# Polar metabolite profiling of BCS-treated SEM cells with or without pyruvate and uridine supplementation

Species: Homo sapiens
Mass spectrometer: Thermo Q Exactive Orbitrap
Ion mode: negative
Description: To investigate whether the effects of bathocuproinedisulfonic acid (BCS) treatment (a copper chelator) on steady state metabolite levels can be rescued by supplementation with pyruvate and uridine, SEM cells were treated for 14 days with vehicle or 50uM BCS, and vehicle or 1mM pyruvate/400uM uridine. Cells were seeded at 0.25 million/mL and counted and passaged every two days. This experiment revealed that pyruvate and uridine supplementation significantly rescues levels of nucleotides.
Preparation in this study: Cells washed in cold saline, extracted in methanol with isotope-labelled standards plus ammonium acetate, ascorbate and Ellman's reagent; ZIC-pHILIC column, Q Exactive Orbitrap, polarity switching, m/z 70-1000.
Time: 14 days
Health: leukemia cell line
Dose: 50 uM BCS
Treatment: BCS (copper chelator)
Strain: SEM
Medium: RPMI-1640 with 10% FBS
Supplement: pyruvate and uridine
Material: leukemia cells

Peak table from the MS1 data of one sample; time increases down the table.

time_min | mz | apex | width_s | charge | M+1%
0.12 | 394.965 | 9.6e4 | 4 | 1 | 23
0.34 | 166.054 | 4.9e5 | 8 | - | -
0.38 | 75.009 | 1.1e6 | 126 | - | -
0.57 | 166.054 | 4.8e5 | 4 | - | -
0.57 | 93.019 | 8.1e4 | 33 | - | -
0.64 | 166.054 | 4.8e5 | 7 | - | -
0.69 | 167.038 | 6.2e4 | 28 | - | -
0.78 | 166.054 | 5.0e5 | 10 | - | -
0.92 | 116.928 | 3.7e5 | 83 | - | -
0.95 | 166.054 | 5.0e5 | 9 | - | -
1.05 | 194.906 | 6.6e5 | 67 | - | -
1.05 | 272.883 | 2.4e5 | 44 | - | -
1.05 | 195.906 | 1.0e5 | 58 | - | -
1.05 | 273.883 | 5.5e4 | 20 | - | -
1.18 | 166.054 | 4.9e5 | 8 | - | -
1.31 | 166.054 | 5.1e5 | 6 | - | -
1.31 | 101.061 | 3.5e5 | 56 | 1 | 6
1.31 | 93.019 | 7.3e4 | 23 | - | -
1.44 | 166.054 | 4.8e5 | 8 | - | -
1.59 | 135.945 | 3.7e5 | 132 | - | -
1.62 | 166.054 | 5.1e5 | 20 | - | -
1.71 | 594.381 | 5.8e4 | 7 | 2 | 97
1.72 | 865.509 | 2.7e5 | 6 | 1 | 69
1.72 | 867.523 | 1.7e5 | 6 | 1 | 72
1.72 | 819.523 | 1.5e5 | 6 | 1 | 72
1.72 | 821.536 | 1.0e5 | 6 | - | -
1.72 | 581.372 | 7.2e4 | 5 | 2 | 62
1.74 | 647.250 | 1.1e5 | 6 | - | -
1.75 | 747.521 | 1.0e6 | 7 | - | -
1.75 | 465.305 | 2.3e5 | 6 | - | -
1.75 | 773.539 | 1.6e5 | 8 | - | -
1.75 | 907.538 | 9.4e4 | 6 | - | -
1.75 | 595.387 | 7.7e4 | 6 | - | -
1.75 | 675.283 | 7.5e4 | 6 | 1 | 49
1.75 | 645.233 | 6.0e4 | 5 | - | -
1.75 | 477.288 | 5.8e4 | 3 | - | -
1.75 | 392.761 | 5.7e4 | 4 | - | -
1.77 | 836.551 | 1.0e6 | 7 | 1 | 39
1.77 | 810.533 | 9.6e5 | 7 | 1 | 43
1.77 | 838.567 | 9.4e5 | 7 | 1 | 44
1.77 | 834.533 | 8.7e5 | 7 | 1 | 60
1.77 | 786.534 | 8.3e5 | 9 | 1 | 58
1.77 | 861.556 | 5.5e5 | 7 | 1 | 59
1.77 | 775.555 | 4.7e5 | 7 | - | -
1.77 | 812.548 | 4.4e5 | 7 | 1 | 53
1.77 | 98.398 | 4.4e5 | 6 | - | -
1.77 | 393.769 | 3.9e5 | 6 | 2 | 52
1.77 | 913.585 | 3.5e5 | 6 | 1 | 41
1.77 | 857.525 | 3.2e5 | 6 | - | -
1.77 | 911.570 | 3.2e5 | 7 | - | -
1.77 | 534.302 | 3.0e5 | 9 | 1 | 27
1.77 | 98.509 | 2.3e5 | 6 | - | -
1.77 | 774.538 | 2.2e5 | 7 | - | -
1.77 | 473.283 | 2.1e5 | 6 | - | -
1.77 | 463.264 | 1.6e5 | 4 | - | -
1.77 | 98.396 | 1.4e5 | 6 | - | -
1.77 | 273.127 | 9.7e4 | 3 | - | -
1.77 | 87.618 | 9.5e4 | 6 | - | -
1.77 | 421.226 | 7.9e4 | 3 | - | -
1.77 | 404.761 | 7.1e4 | 3 | - | -
1.77 | 337.205 | 6.8e4 | 3 | - | -
1.77 | 496.219 | 6.3e4 | 4 | - | -
1.77 | 462.257 | 6.0e4 | 3 | - | -
1.77 | 663.244 | 5.6e4 | 4 | - | -
1.79 | 434.309 | 6.0e5 | 6 | 1 | 23
1.79 | 456.274 | 1.5e5 | 6 | - | -
1.79 | 748.531 | 8.6e5 | 10 | 1 | 40
1.79 | 760.519 | 7.9e5 | 7 | 1 | 38
1.79 | 722.517 | 6.4e5 | 16 | - | -
1.79 | 863.571 | 6.2e5 | 7 | 1 | 52
1.79 | 626.274 | 5.6e5 | 6 | - | -
1.79 | 328.286 | 4.8e5 | 6 | - | -
1.79 | 87.619 | 2.7e5 | 9 | - | -
1.79 | 516.287 | 2.0e5 | 3 | - | -
1.79 | 909.555 | 1.7e5 | 6 | - | -
1.79 | 248.080 | 1.5e5 | 3 | - | -
1.79 | 279.233 | 6.1e4 | 4 | - | -
1.81 | 282.280 | 4.6e5 | 5 | - | -
1.82 | 749.194 | 1.1e6 | 6 | - | -
1.82 | 750.550 | 1.1e6 | 16 | 1 | 48
1.82 | 721.160 | 9.7e5 | 9 | - | -
1.82 | 764.529 | 9.5e5 | 13 | 1 | 48
1.82 | 742.542 | 8.6e5 | 18 | - | -
1.82 | 183.011 | 8.6e5 | 9 | - | -
1.82 | 309.153 | 5.5e5 | 9 | - | -
1.82 | 265.148 | 4.8e5 | 7 | - | -
1.82 | 323.169 | 3.9e5 | 9 | - | -
1.82 | 298.943 | 2.7e5 | 4 | - | -
1.82 | 448.138 | 1.6e5 | 3 | - | -
1.84 | 281.248 | 6.0e5 | 13 | - | -
1.84 | 716.526 | 5.0e5 | 13 | - | -
1.84 | 289.024 | 3.5e5 | 9 | - | -
1.84 | 869.580 | 3.5e5 | 16 | - | -
1.84 | 536.504 | 3.1e5 | 7 | - | -
1.84 | 325.148 | 2.5e5 | 9 | - | -
1.86 | 284.268 | 1.3e6 | 9 | - | -
1.86 | 379.210 | 4.6e5 | 6 | - | -
1.86 | 336.327 | 4.0e5 | 9 | - | -
1.86 | 353.974 | 3.6e5 | 9 | - | -
1.87 | 422.769 | 5.3e5 | 10 | - | -
1.87 | 295.137 | 5.1e5 | 7 | - | -
1.87 | 871.596 | 5.0e5 | 16 | - | -
1.87 | 745.560 | 4.5e5 | 34 | - | -
1.87 | 743.545 | 4.2e5 | 18 | - | -
1.87 | 154.984 | 3.7e5 | 10 | - | -
1.87 | 327.163 | 3.6e5 | 7 | - | -
1.87 | 506.977 | 3.1e5 | 12 | - | -
1.87 | 150.014 | 3.0e5 | 10 | - | -
1.87 | 210.041 | 2.8e5 | 13 | - | -
1.89 | 420.033 | 7.4e5 | 9 | - | -
1.89 | 225.010 | 3.4e5 | 10 | - | -
1.89 | 94.114 | 1.3e6 | 9 | - | -
1.89 | 224.002 | 1.2e6 | 10 | - | -
1.89 | 447.135 | 1.1e6 | 8 | - | -
1.89 | 227.201 | 1.1e6 | 12 | - | -
1.89 | 259.984 | 1.1e6 | 9 | - | -
1.89 | 391.024 | 1.0e6 | 10 | 1 | 36
1.89 | 818.560 | 1.0e6 | 13 | 1 | 48
1.89 | 868.576 | 9.9e5 | 9 | - | -
1.89 | 185.969 | 9.7e5 | 9 | - | -
1.89 | 151.981 | 9.4e5 | 10 | - | -
1.89 | 212.002 | 9.2e5 | 9 | - | -
1.89 | 94.753 | 7.6e5 | 10 | - | -
1.89 | 815.032 | 7.6e5 | 6 | - | -
1.89 | 105.751 | 7.2e5 | 10 | - | -
1.89 | 305.019 | 6.9e5 | 9 | - | -
1.89 | 257.990 | 6.5e5 | 8 | - | -
1.89 | 383.000 | 6.5e5 | 7 | - | -
1.89 | 842.561 | 5.9e5 | 13 | 1 | 69
1.89 | 123.999 | 5.8e5 | 7 | - | -
1.89 | 241.217 | 5.8e5 | 8 | - | -
1.89 | 269.248 | 5.2e5 | 9 | - | -
1.89 | 363.978 | 4.9e5 | 7 | - | -
1.89 | 94.113 | 4.6e5 | 9 | - | -
1.89 | 108.003 | 3.7e5 | 9 | - | -
1.89 | 316.011 | 3.6e5 | 4 | - | -
1.89 | 289.980 | 3.1e5 | 7 | - | -
1.89 | 271.228 | 2.4e5 | 10 | - | -
1.89 | 269.212 | 1.9e5 | 11 | - | -
1.89 | 288.016 | 1.8e5 | 6 | - | -
1.91 | 290.990 | 4.7e5 | 10 | - | -
1.91 | 337.012 | 4.0e5 | 10 | - | -
1.91 | 229.986 | 2.2e5 | 10 | - | -
1.92 | 798.253 | 1.2e6 | 7 | 1 | 40
1.92 | 870.592 | 1.0e6 | 16 | - | -
1.92 | 318.998 | 7.1e5 | 7 | - | -
1.92 | 168.966 | 5.5e5 | 10 | - | -
1.92 | 122.990 | 4.7e5 | 6 | - | -
1.92 | 154.996 | 4.7e5 | 9 | - | -
1.92 | 239.129 | 4.7e5 | 9 | - | -
1.92 | 179.017 | 4.0e5 | 12 | - | -
1.92 | 485.991 | 3.1e5 | 5 | - | -
1.92 | 279.160 | 2.5e5 | 9 | - | -
1.93 | 423.044 | 1.1e6 | 9 | - | -
1.94 | 848.608 | 1.0e6 | 33 | 1 | 45
1.94 | 792.543 | 9.6e5 | 15 | 1 | 63
1.94 | 233.155 | 4.0e5 | 18 | - | -
1.94 | 236.484 | 3.2e5 | 8 | - | -
1.94 | 257.175 | 2.3e5 | 4 | - | -
1.94 | 241.181 | 2.0e5 | 6 | - | -
1.96 | 457.972 | 2.6e5 | 7 | - | -
1.96 | 253.217 | 1.0e5 | 6 | - | -
1.96 | 349.977 | 9.4e5 | 8 | - | -
1.96 | 847.597 | 9.3e5 | 16 | - | -
1.96 | 393.022 | 8.8e5 | 9 | 1 | 27
1.96 | 744.557 | 8.2e5 | 35 | - | -
1.96 | 193.008 | 5.7e5 | 9 | - | -
1.96 | 251.483 | 4.6e5 | 9 | - | -
1.96 | 213.186 | 3.7e5 | 9 | - | -
1.96 | 332.974 | 3.6e5 | 10 | - | -
1.96 | 249.150 | 3.5e5 | 9 | - | -
1.96 | 223.134 | 2.2e5 | 9 | - | -
1.96 | 528.273 | 2.0e5 | 6 | - | -
1.96 | 338.106 | 2.0e5 | 6 | - | -
1.96 | 307.155 | 1.6e5 | 6 | - | -
1.96 | 255.197 | 1.6e5 | 3 | - | -
1.96 | 299.260 | 1.4e5 | 3 | - | -
1.96 | 416.946 | 1.4e5 | 4 | - | -
1.96 | 469.365 | 1.2e5 | 5 | - | -
1.96 | 240.059 | 1.2e5 | 4 | - | -
1.96 | 247.170 | 1.1e5 | 3 | - | -
1.96 | 325.167 | 1.1e5 | 6 | - | -
1.96 | 673.485 | 1.1e5 | 17 | - | -
1.98 | 239.060 | 6.3e5 | 10 | - | -
1.98 | 551.957 | 5.4e5 | 7 | - | -
1.98 | 639.901 | 4.7e5 | 9 | - | -
1.98 | 503.972 | 4.4e5 | 7 | 1 | 22
1.98 | 354.102 | 2.4e5 | 7 | - | -
1.98 | 402.021 | 1.6e5 | 6 | - | -
1.98 | 241.054 | 1.3e5 | 3 | - | -
1.98 | 579.936 | 1.1e5 | 4 | - | -
1.98 | 422.012 | 9.3e4 | 6 | - | -
1.99 | 269.139 | 7.3e5 | 6 | - | -
1.99 | 258.007 | 7.3e5 | 6 | 1 | 10
1.99 | 185.155 | 6.6e5 | 10 | 1 | 19
1.99 | 352.981 | 5.3e5 | 13 | - | -
1.99 | 860.616 | 4.7e5 | 12 | - | -
1.99 | 575.995 | 2.9e5 | 9 | - | -
1.99 | 205.160 | 2.8e5 | 13 | - | -
1.99 | 225.150 | 2.1e5 | 3 | - | -
